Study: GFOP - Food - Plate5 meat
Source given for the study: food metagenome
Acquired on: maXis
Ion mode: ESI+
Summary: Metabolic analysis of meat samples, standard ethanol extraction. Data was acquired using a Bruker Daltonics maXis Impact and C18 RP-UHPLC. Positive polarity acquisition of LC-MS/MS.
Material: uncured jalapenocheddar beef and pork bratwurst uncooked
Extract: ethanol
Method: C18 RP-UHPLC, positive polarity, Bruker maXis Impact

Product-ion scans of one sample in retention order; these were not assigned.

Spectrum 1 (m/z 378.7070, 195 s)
1) 84.0803(43)
2) 110.0723(193)
3) 127.0856(42)
4) 129.1031(100)
5) 166.0644(51)
6) 172.0870(116)
7) 200.0823(81)
8) 216.0775(102)
9) 231.1250(79)
10) 243.0874(1000)
11) 244.0924(213)
12) 263.1363(47)
13) 359.1362(62)
14) 377.1454(320)

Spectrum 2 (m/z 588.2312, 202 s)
1) 160.0617(124)
2) 202.1083(417)
3) 203.1111(63)
4) 207.0654(52)
5) 220.1194(1000)
6) 221.1216(146)
7) 382.1729(63)
8) 588.2303(772)

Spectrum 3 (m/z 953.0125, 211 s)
1) 367.1981(366)
2) 368.2013(72)
3) 464.2509(386)
4) 465.2521(91)
5) 550.3099(239)
6) 551.3129(90)
7) 561.3024(305)
8) 562.3065(112)
9) 720.8912(80)
10) 721.3898(80)
11) 769.4139(141)
12) 769.9135(108)
13) 817.9464(88)
14) 953.0106(1000)

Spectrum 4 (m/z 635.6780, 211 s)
1) 70.0660(346)
2) 141.1013(664)
3) 155.0805(293)
4) 169.0984(461)
5) 173.0926(256)
6) 252.1333(304)
7) 270.1449(729)
8) 349.1870(668)
9) 367.1983(1000)
10) 414.2314(413)
11) 446.2393(278)
12) 449.7491(399)
13) 464.2499(489)
14) 498.2724(432)

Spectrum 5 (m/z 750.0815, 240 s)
1) 115.0872(85)
2) 185.1650(106)
3) 198.1253(154)
4) 226.1187(731)
5) 271.0582(148)
6) 355.1618(961)
7) 426.2362(156)
8) 454.2313(607)
9) 497.2665(84)
10) 525.2645(232)
11) 567.3147(99)
12) 568.2944(95)
13) 585.3247(1000)
14) 624.3331(348)

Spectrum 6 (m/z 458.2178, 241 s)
1) 137.0589(42)
2) 277.0833(69)
3) 309.1117(89)
4) 349.1097(43)
5) 366.1085(50)
6) 367.1139(32)
7) 369.1334(298)
8) 370.1392(83)
9) 381.1335(1000)
10) 382.1357(264)
11) 383.1405(38)
12) 399.1429(388)
13) 400.1495(106)
14) 458.2156(57)

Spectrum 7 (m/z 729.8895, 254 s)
1) 136.0751(785)
2) 169.1330(294)
3) 181.0965(437)
4) 197.1301(217)
5) 258.1065(178)
6) 264.1357(190)
7) 275.1027(213)
8) 292.1296(1000)
9) 293.1344(184)
10) 421.1715(452)
11) 519.8082(230)
12) 520.3085(190)
13) 672.3818(183)
14) 729.8876(323)

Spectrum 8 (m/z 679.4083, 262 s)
1) 70.0644(55)
2) 116.0707(82)
3) 120.0797(60)
4) 211.1431(67)
5) 213.1229(1000)
6) 214.1265(130)
7) 217.1322(116)
8) 219.1520(65)
9) 245.1283(175)
10) 308.1938(50)
11) 311.0797(51)
12) 360.1919(121)
13) 431.2292(53)
14) 638.3505(98)

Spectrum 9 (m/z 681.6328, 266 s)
1) 70.0659(115)
2) 120.0806(332)
3) 129.1013(214)
4) 183.1498(87)
5) 211.1438(96)
6) 213.1237(1000)
7) 214.1251(110)
8) 216.1343(124)
9) 226.1203(81)
10) 279.1685(96)
11) 315.2060(124)
12) 365.1375(77)
13) 369.2479(97)
14) 428.2868(114)

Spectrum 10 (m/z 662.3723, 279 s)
1) 199.1069(68)
2) 245.1138(1000)
3) 246.1168(108)
4) 297.1878(57)
5) 298.1772(153)
6) 342.1805(138)
7) 355.1619(60)
8) 397.2443(213)
9) 427.2704(70)
10) 455.2638(117)
11) 496.3127(186)
12) 583.3235(176)
13) 584.3272(67)
14) 622.0345(80)

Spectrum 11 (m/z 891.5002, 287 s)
1) 136.0757(551)
2) 169.1348(193)
3) 181.0973(388)
4) 183.1495(193)
5) 197.1284(200)
6) 211.1444(184)
7) 292.1292(1000)
8) 293.1324(173)
9) 342.2377(434)
10) 421.1716(692)
11) 681.4186(328)
12) 681.9197(256)
13) 730.3774(197)
14) 891.4994(979)

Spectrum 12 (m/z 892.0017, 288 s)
1) 136.0753(582)
2) 169.1327(228)
3) 181.0970(355)
4) 183.1488(166)
5) 197.1288(231)
6) 211.1441(154)
7) 275.1031(161)
8) 292.1291(1000)
9) 342.2384(396)
10) 421.1721(679)
11) 681.4163(309)
12) 681.9203(230)
13) 730.3741(200)
14) 892.0021(742)

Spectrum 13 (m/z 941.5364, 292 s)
1) 136.0756(400)
2) 181.0972(228)
3) 231.1704(154)
4) 292.1297(755)
5) 293.1319(140)
6) 421.1724(572)
7) 441.3083(234)
8) 730.3762(190)
9) 730.9543(180)
10) 731.4524(188)
11) 825.9529(158)
12) 826.4545(166)
13) 882.9958(132)
14) 941.5365(1000)

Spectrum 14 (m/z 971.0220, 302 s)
1) 136.0769(282)
2) 166.0537(507)
3) 197.1291(278)
4) 227.1039(220)
5) 235.1444(254)
6) 265.1221(448)
7) 296.1964(264)
8) 491.2173(1000)
9) 492.2232(273)
10) 583.3249(667)
11) 584.3274(293)
12) 638.3501(342)
13) 887.9650(231)
14) 888.4700(374)

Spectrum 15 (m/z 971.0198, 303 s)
1) 136.0762(366)
2) 166.0535(588)
3) 169.1349(242)
4) 197.1288(233)
5) 227.1021(226)
6) 235.1449(336)
7) 265.1216(532)
8) 296.1987(294)
9) 491.2182(1000)
10) 537.3031(245)
11) 583.3252(769)
12) 584.3312(326)
13) 638.3469(219)
14) 888.4713(281)

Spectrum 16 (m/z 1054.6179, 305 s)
1) 136.0766(287)
2) 227.1768(324)
3) 258.1046(160)
4) 292.1303(342)
5) 390.2404(197)
6) 421.1732(304)
7) 441.3093(333)
8) 518.2927(266)
9) 534.2561(186)
10) 647.3409(644)
11) 648.3409(240)
12) 730.9493(155)
13) 843.4636(186)
14) 1054.6183(1000)

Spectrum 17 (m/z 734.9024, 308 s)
1) 70.0661(223)
2) 120.0787(191)
3) 166.0852(303)
4) 177.0530(199)
5) 199.1076(471)
6) 217.1345(179)
7) 227.1032(1000)
8) 228.1041(169)
9) 265.1557(284)
10) 326.1714(425)
11) 416.2487(170)
12) 491.2490(583)
13) 492.2545(161)
14) 663.4003(162)

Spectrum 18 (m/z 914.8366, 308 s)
1) 227.1035(709)
2) 249.1277(277)
3) 326.1710(559)
4) 340.1629(340)
5) 342.1813(282)
6) 453.2454(536)
7) 455.2642(298)
8) 475.2221(1000)
9) 476.2259(319)
10) 583.3242(900)
11) 584.3264(266)
12) 638.3508(359)
13) 653.3604(812)
14) 654.3625(295)

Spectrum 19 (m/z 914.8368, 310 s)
1) 227.1035(685)
2) 326.1704(451)
3) 340.1628(472)
4) 342.1805(234)
5) 453.2455(392)
6) 455.2656(296)
7) 475.2208(797)
8) 476.2258(286)
9) 583.3243(1000)
10) 584.3254(399)
11) 635.3508(232)
12) 638.3525(369)
13) 653.3615(706)
14) 654.3621(333)

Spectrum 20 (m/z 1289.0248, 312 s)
1) 227.1029(307)
2) 326.1713(343)
3) 455.2672(127)
4) 475.2230(1000)
5) 476.2248(234)
6) 477.2235(81)
7) 583.3237(530)
8) 584.3273(189)
9) 638.3514(90)
10) 887.9628(105)
11) 888.4667(112)
12) 1032.6096(112)
13) 1057.5381(264)
14) 1058.5399(147)

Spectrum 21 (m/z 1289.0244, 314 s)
1) 227.1029(398)
2) 326.1716(428)
3) 455.2665(173)
4) 475.2226(1000)
5) 476.2253(260)
6) 491.2162(250)
7) 583.3238(584)
8) 584.3254(215)
9) 638.3534(166)
10) 887.9717(99)
11) 888.4709(99)
12) 1032.6083(171)
13) 1057.5376(271)
14) 1058.5339(126)

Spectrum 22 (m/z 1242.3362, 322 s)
1) 227.1037(396)
2) 326.1689(275)
3) 340.1620(135)
4) 409.2423(134)
5) 475.2224(1000)
6) 476.2270(225)
7) 583.3221(691)
8) 584.3236(192)
9) 638.3509(296)
10) 818.4277(182)
11) 818.9294(143)
12) 1032.6067(315)
13) 1057.5356(322)
14) 1058.5437(188)

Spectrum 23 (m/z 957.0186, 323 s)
1) 227.1025(672)
2) 326.1722(356)
3) 340.1608(642)
4) 342.1806(281)
5) 365.2163(275)
6) 453.2442(339)
7) 455.2646(326)
8) 475.2223(1000)
9) 476.2264(280)
10) 583.3240(836)
11) 584.3266(332)
12) 638.3497(365)
13) 809.4227(257)
14) 933.5339(302)

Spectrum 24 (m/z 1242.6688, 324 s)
1) 227.1040(282)
2) 326.1700(250)
3) 340.1639(230)
4) 475.2209(1000)
5) 476.2231(166)
6) 583.3251(709)
7) 584.3278(216)
8) 638.3521(337)
9) 818.4258(222)
10) 818.9288(178)
11) 1032.6171(210)
12) 1033.6144(203)
13) 1057.5337(393)
14) 1058.5371(241)

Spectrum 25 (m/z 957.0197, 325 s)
1) 227.1026(695)
2) 245.1289(277)
3) 249.1255(320)
4) 326.1711(475)
5) 340.1613(596)
6) 342.1829(300)
7) 453.2463(365)
8) 455.2646(386)
9) 475.2236(1000)
10) 583.3231(892)
11) 584.3270(376)
12) 638.3511(353)
13) 867.9609(278)
14) 933.5394(279)

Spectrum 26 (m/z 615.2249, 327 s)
1) 241.1342(144)
2) 375.0987(67)
3) 555.2151(81)
4) 597.2180(72)
5) 615.2278(1000)

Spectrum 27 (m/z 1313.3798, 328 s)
1) 227.1036(270)
2) 326.1716(269)
3) 340.1617(165)
4) 455.2638(179)
5) 475.2229(1000)
6) 476.2252(291)
7) 583.3235(642)
8) 584.3273(260)
9) 638.3491(232)
10) 925.0037(133)
11) 1032.6105(244)
12) 1033.6111(138)
13) 1057.5402(391)
14) 1058.5417(234)

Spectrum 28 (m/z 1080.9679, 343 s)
1) 120.0783(110)
2) 136.0770(86)
3) 145.0495(195)
4) 163.0621(103)
5) 197.1280(104)
6) 431.2824(109)
7) 483.1025(115)
8) 629.1255(1000)
9) 630.1274(213)
10) 631.1311(67)
11) 751.3511(101)
12) 785.3755(295)
13) 785.8826(263)
14) 786.3815(105)

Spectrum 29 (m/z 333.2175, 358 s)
1) 105.0340(41)
2) 131.0491(28)
3) 135.0430(429)
4) 136.0468(22)
5) 138.0932(85)
6) 149.0586(170)
7) 153.1133(24)
8) 161.0587(43)
9) 288.1591(1000)
10) 289.1635(146)
11) 290.1637(40)

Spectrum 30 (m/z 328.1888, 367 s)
1) 112.0767(60)
2) 115.0526(45)
3) 135.0437(216)
4) 137.0595(227)
5) 138.0627(56)
6) 143.0482(76)
7) 171.0439(104)
8) 173.0602(49)
9) 201.0546(1000)
10) 202.0579(61)
11) 226.1095(108)
12) 244.1219(92)
13) 286.1443(539)
14) 328.1873(264)
